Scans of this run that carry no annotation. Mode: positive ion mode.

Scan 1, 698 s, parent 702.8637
  m/z (Th)     I(rel)
---------------------
    74.097          3
    89.060          4
    90.977         67
   158.964         60
   226.952        100
   294.939          4
   303.315          4
   362.926          6

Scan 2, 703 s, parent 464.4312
  m/z (Th)     I(rel)
---------------------
    57.071         14
    65.905          5
    74.097        100
    77.013          6
   127.986          5
   222.221          6
   303.308         10
   303.343         12

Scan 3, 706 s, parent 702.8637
  m/z (Th)     I(rel)
---------------------
    89.060          3
    90.977         75
   158.964         65
   218.241          5
   226.952        100
   294.940          2
   362.926          6

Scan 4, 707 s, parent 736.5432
  m/z (Th)     I(rel)
---------------------
    57.071         12
    74.097        100
   327.078          3
   383.141          5
   439.204          7
   495.266         10
   551.329          6
   607.391          4

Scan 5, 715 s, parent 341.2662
  m/z (Th)     I(rel)
---------------------
    58.676          6
    70.576          6
    72.642          5
    73.047         20
    78.440          6
    91.058         34
   122.695          5
   135.633          7
   261.480          5
   341.266        100

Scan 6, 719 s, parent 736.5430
  m/z (Th)     I(rel)
---------------------
    57.071         15
    64.978         10
    74.097        100
    86.088          4
    90.977          8
   218.244         19
   226.951          8
   266.772          4
   303.331          7
   386.942          4
   439.203          9
   495.268         11
   514.461          4
   551.328          7
   607.395          4

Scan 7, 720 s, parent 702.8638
  m/z (Th)     I(rel)
---------------------
    90.977         69
   158.964         62
   219.758          3
   226.952        100
   294.940          3
   362.927          5

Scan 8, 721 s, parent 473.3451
  m/z (Th)     I(rel)
---------------------
    52.920          4
    54.999          4
    64.978         11
    74.097          7
    78.108          4
   111.945          4
   132.987          6
   252.076          4
   303.306          9
   303.349         11
   473.346        100

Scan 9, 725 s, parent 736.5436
  m/z (Th)     I(rel)
---------------------
    57.071          9
    64.978          7
    74.097        100
    90.977         11
   100.064          4
   158.964          9
   218.078         11
   218.103         16
   226.951         11
   303.325          6
   355.366          5
   495.264         11
   551.324          7
   607.393          6

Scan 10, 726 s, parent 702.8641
  m/z (Th)     I(rel)
---------------------
    90.977         76
   158.964         63
   218.226          3
   226.952        100
   294.939          3
   362.925          6

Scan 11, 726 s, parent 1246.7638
  m/z (Th)     I(rel)
---------------------
    90.977         24
   158.964         37
   226.952        100
   294.939          4
   362.927         27
   430.914         38
   498.899         10
   566.889          6

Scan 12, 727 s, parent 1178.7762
  m/z (Th)     I(rel)
---------------------
    90.977         25
   158.964         39
   220.185          5
   226.951        100
   245.038          2
   294.938          4
   362.926         22
   430.913         26
   498.900          5
   566.883          4
   620.170          2

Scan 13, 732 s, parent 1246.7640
  m/z (Th)     I(rel)
---------------------
    90.977         18
   158.964         32
   226.952        100
   294.939          6
   303.311          2
   303.343          2
   362.927         30
   430.914         36
   498.898          8
   566.884          6
   631.368          2

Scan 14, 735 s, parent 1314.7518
  m/z (Th)     I(rel)
---------------------
    90.977         16
   158.964         30
   166.851          2
   198.205          2
   226.931          2
   226.952        100
   294.939          6
   362.927         29
   430.913         36
   455.705          2
   498.903         12
   566.892         10
   634.877          4
   702.857          4

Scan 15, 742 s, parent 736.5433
  m/z (Th)     I(rel)
---------------------
    57.071         19
    64.978          8
    74.097        100
    90.977         16
   106.124          5
   128.988          5
   158.964         13
   226.951         14
   495.266         11

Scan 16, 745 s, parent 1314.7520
  m/z (Th)     I(rel)
---------------------
    90.977         19
   158.964         29
   223.867          3
   226.952        100
   294.938          6
   362.926         28
   430.913         35
   498.898         10
   566.889          8
   634.877          3

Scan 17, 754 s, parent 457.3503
  m/z (Th)     I(rel)
---------------------
    74.097          4
   184.890          7
   184.980          6
   218.975         11
   266.910          4
   303.336          5
   307.771          5
   457.348        100

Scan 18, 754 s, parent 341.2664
  m/z (Th)     I(rel)
---------------------
    64.978          8
    73.048          7
   118.973          6
   122.137          7
   214.974          5
   262.313          5
   270.877          5
   303.332         16
   341.266        100

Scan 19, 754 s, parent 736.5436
  m/z (Th)     I(rel)
---------------------
    54.036          6
    57.071         10
    74.097        100
    90.977         29
   105.101          6
   123.949          7
   144.111          7
   158.964         21
   217.027         45
   226.951         27
   303.319         10
   439.200          8

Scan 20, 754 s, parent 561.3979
  m/z (Th)     I(rel)
---------------------
   133.093          6
   189.162          6
   217.751         24
   226.988          5
   267.144          6
   561.398        100

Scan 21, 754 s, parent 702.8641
  m/z (Th)     I(rel)
---------------------
    90.977         70
   158.964         63
   226.952        100
   294.940          2
   362.926          6

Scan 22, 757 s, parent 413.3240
  m/z (Th)     I(rel)
---------------------
   157.798          6
   204.772          6
   217.259         23
   249.119          6
   303.334         12
   413.327        100

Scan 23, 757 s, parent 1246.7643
  m/z (Th)     I(rel)
---------------------
    90.977         22
   158.964         32
   226.952        100
   294.940          6
   362.926         27
   430.914         29
   498.901          9
   566.889          4

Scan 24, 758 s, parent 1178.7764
  m/z (Th)     I(rel)
---------------------
    90.977         25
   158.964         36
   226.952        100
   294.939          5
   362.926         28
   430.914         31
   498.903          6
   566.884          4

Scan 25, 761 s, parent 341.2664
  m/z (Th)     I(rel)
---------------------
    64.060          5
    64.978         12
    74.040          6
   142.939          8
   217.759         15
   292.902          6
   303.329         10
   341.267        100

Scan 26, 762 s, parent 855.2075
  m/z (Th)     I(rel)
---------------------
    90.977         16
   158.964          8
   226.952         21
   242.925          5
   303.333          5
   855.206        100

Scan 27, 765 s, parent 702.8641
  m/z (Th)     I(rel)
---------------------
    90.977         69
   158.964         60
   226.952        100
   294.940          2
   362.926          6

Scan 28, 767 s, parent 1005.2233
  m/z (Th)     I(rel)
---------------------
    90.977         11
   220.774         14
   226.950         11
  1005.227        100

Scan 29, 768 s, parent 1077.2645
  m/z (Th)     I(rel)
---------------------
    90.977         50
   158.964         46
   204.194          5
   226.952        100
   294.939          8
   303.309          6
   303.341          9
   362.925         22
   430.914         18
   498.904          6
   788.479          6
  1077.262         85

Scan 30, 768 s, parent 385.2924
  m/z (Th)     I(rel)
---------------------
    60.061          3
   217.009          5
   217.035         20
   230.272          4
   303.323          7
   332.129          4
   385.293        100

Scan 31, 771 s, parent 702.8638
  m/z (Th)     I(rel)
---------------------
    90.977         74
   158.964         65
   226.952        100
   294.939          3
   362.927          5

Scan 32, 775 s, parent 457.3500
  m/z (Th)     I(rel)
---------------------
   184.889          5
   184.981          5
   216.829         35
   303.304          5
   303.340          9
   346.883          4
   347.134          5
   457.349        100

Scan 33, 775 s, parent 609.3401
  m/z (Th)     I(rel)
---------------------
    64.978         12
    71.880          6
    72.073          6
   176.023          8
   176.040          7
   544.670          6
   609.339        100

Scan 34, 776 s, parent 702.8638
  m/z (Th)     I(rel)
---------------------
    90.977         74
   158.964         63
   226.952        100
   294.938          3
   362.926          5

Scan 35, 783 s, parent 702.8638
  m/z (Th)     I(rel)
---------------------
    90.977         69
   158.964         61
   226.952        100
   294.939          3
   362.926          5

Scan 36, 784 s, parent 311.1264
  m/z (Th)     I(rel)
---------------------
   142.939        100
   175.034         20
   218.255         13
   303.338          4
   311.126         51

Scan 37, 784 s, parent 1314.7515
  m/z (Th)     I(rel)
---------------------
    90.977         20
   158.964         30
   226.952        100
   294.939          8
   303.329          6
   362.926         31
   430.914         33
   498.900         12
   566.889          9
   634.876          2

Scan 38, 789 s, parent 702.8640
  m/z (Th)     I(rel)
---------------------
    90.977         75
   158.964         62
   226.952        100
   294.938          3
   362.926          5

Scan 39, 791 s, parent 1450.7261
  m/z (Th)     I(rel)
---------------------
   158.964         26
   226.952        100
   294.940          6
   303.344          4
   362.878          2
   362.926         34
   430.914         36
   498.901         17
   566.888         14
   634.874          5
   702.864          4

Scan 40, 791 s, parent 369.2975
  m/z (Th)     I(rel)
---------------------
   218.092         13
   218.117         19
   303.324          9
   369.302        100

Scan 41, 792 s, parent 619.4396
  m/z (Th)     I(rel)
---------------------
   158.964          6
   213.045          6
   549.560          6
   619.438        100

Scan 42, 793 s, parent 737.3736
  m/z (Th)     I(rel)
---------------------
    74.097         46
    90.977         21
    99.900          6
   158.964         22
   226.952         22
   303.315         12
   617.422         17
   737.375        100

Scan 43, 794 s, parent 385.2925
  m/z (Th)     I(rel)
---------------------
    64.978          6
   166.203          4
   169.164          4
   219.110         12
   385.293        100

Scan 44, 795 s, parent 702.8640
  m/z (Th)     I(rel)
---------------------
    90.977         70
   158.964         60
   226.951        100
   294.938          2
   362.926          6

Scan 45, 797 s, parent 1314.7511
  m/z (Th)     I(rel)
---------------------
    90.977         19
   158.964         29
   220.203          3
   226.951        100
   294.939          6
   362.926         31
   430.914         34
   498.900         11
   566.888          7
   634.875          4

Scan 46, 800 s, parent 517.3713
  m/z (Th)     I(rel)
---------------------
    90.977         14
   121.090          6
   129.957          5
   517.372        100

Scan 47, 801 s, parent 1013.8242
  m/z (Th)     I(rel)
---------------------
    90.977         34
   100.124          6
   121.092          6
   129.987         51
   158.839          5
   158.964         40
   170.856          5
   197.975         16
   218.973          8
   218.996         20
   226.952        100
   254.253          5
   265.962         88
   303.339          7
   362.925         19
   401.936         22
   430.913          6
   469.920          8
   483.943          6
   590.138          6
   952.567          6

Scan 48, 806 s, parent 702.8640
  m/z (Th)     I(rel)
---------------------
    90.977         73
   158.964         66
   226.951        100
   294.938          3
   362.926          5

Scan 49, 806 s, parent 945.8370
  m/z (Th)     I(rel)
---------------------
    78.055          5
    90.977         45
   129.988         58
   158.964         52
   159.797          6
   190.178          7
   197.975         17
   226.952         94
   265.962        100
   294.938          8
   303.326         25
   362.928         15
   401.937         20
   578.856          7

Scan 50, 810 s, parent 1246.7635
  m/z (Th)     I(rel)
---------------------
    90.977         20
   158.964         34
   226.952        100
   294.940          8
   362.926         27
   430.914         33
   430.979          2
   467.203          7
   498.903          8
   566.888          6
   702.868          2

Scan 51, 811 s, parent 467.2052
  m/z (Th)     I(rel)
---------------------
    51.910          4
    62.982         32
   198.965        100
   224.944          3
   242.955         44
   311.090         51
   355.080         74
   399.179          2
   467.205         95

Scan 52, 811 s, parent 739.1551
  m/z (Th)     I(rel)
---------------------
    51.910          4
    62.982          3
   198.965         23
   242.955         12
   311.090         13
   355.080         26
   399.177          2
   467.205        100

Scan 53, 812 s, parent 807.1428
  m/z (Th)     I(rel)
---------------------
    62.982          3
   198.965         16
   216.987          3
   242.955          7
   311.090         12
   355.080         20
   399.179          2
   467.205        100

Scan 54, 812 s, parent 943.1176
  m/z (Th)     I(rel)
---------------------
   198.965         11
   242.953          5
   311.091          8
   355.080         15
   467.205        100
   603.177          4

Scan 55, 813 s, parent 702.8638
  m/z (Th)     I(rel)
---------------------
    90.977         75
   158.964         62
   226.952        100
   294.939          2
   362.927          5

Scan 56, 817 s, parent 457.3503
  m/z (Th)     I(rel)
---------------------
    82.994          6
   102.940          6
   292.854          5
   303.333         25
   457.348        100

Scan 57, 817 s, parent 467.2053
  m/z (Th)     I(rel)
---------------------
    51.911          3
    62.982         28
    97.021          2
   135.003          2
   198.965         86
   217.166         12
   224.943          4
   242.955         38
   303.337          3
   311.090         45
   355.031          4
   355.080         73
   385.295          2
   399.179          3
   467.205        100

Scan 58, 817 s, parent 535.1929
  m/z (Th)     I(rel)
---------------------
    51.911          4
    62.982          9
   198.965         32
   216.852         26
   242.954         16
   303.334          8
   311.091         19
   355.079         35
   381.845          3
   399.176          4
   467.205        100

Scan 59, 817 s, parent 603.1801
  m/z (Th)     I(rel)
---------------------
    62.982          8
   101.969          5
   111.089          4
   131.134          4
   198.965         47
   242.955         18
   303.338         12
   311.090         19
   324.197          5
   325.804          5
   355.079         35
   467.206        100
   584.920          4

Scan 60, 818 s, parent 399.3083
  m/z (Th)     I(rel)
---------------------
   105.016          4
   108.075          3
   119.102          3
   169.051          3
   218.995         10
   239.730          3
   332.826          3
   399.309        100

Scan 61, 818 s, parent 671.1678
  m/z (Th)     I(rel)
---------------------
    66.907          6
    78.954          6
   198.965         22
   242.954          9
   303.312         15
   311.090         16
   355.078         23
   467.204        100

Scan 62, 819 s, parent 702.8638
  m/z (Th)     I(rel)
---------------------
    90.977         75
   158.964         64
   226.952        100
   294.939          3
   362.926          5

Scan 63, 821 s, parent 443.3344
  m/z (Th)     I(rel)
---------------------
    62.983          3
   141.853          3
   142.939          6
   217.033         16
   238.843          2
   239.029          2
   303.318          3
   443.338        100

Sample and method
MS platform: Q Exactive HF
Preparation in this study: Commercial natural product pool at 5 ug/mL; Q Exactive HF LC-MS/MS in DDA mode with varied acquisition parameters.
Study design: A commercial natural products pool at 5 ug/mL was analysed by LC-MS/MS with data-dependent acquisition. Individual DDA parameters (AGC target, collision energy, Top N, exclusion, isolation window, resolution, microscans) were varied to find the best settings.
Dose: 5 ug/mL
Method: DDA, Top 15
Material: commercial natural products pool
Project: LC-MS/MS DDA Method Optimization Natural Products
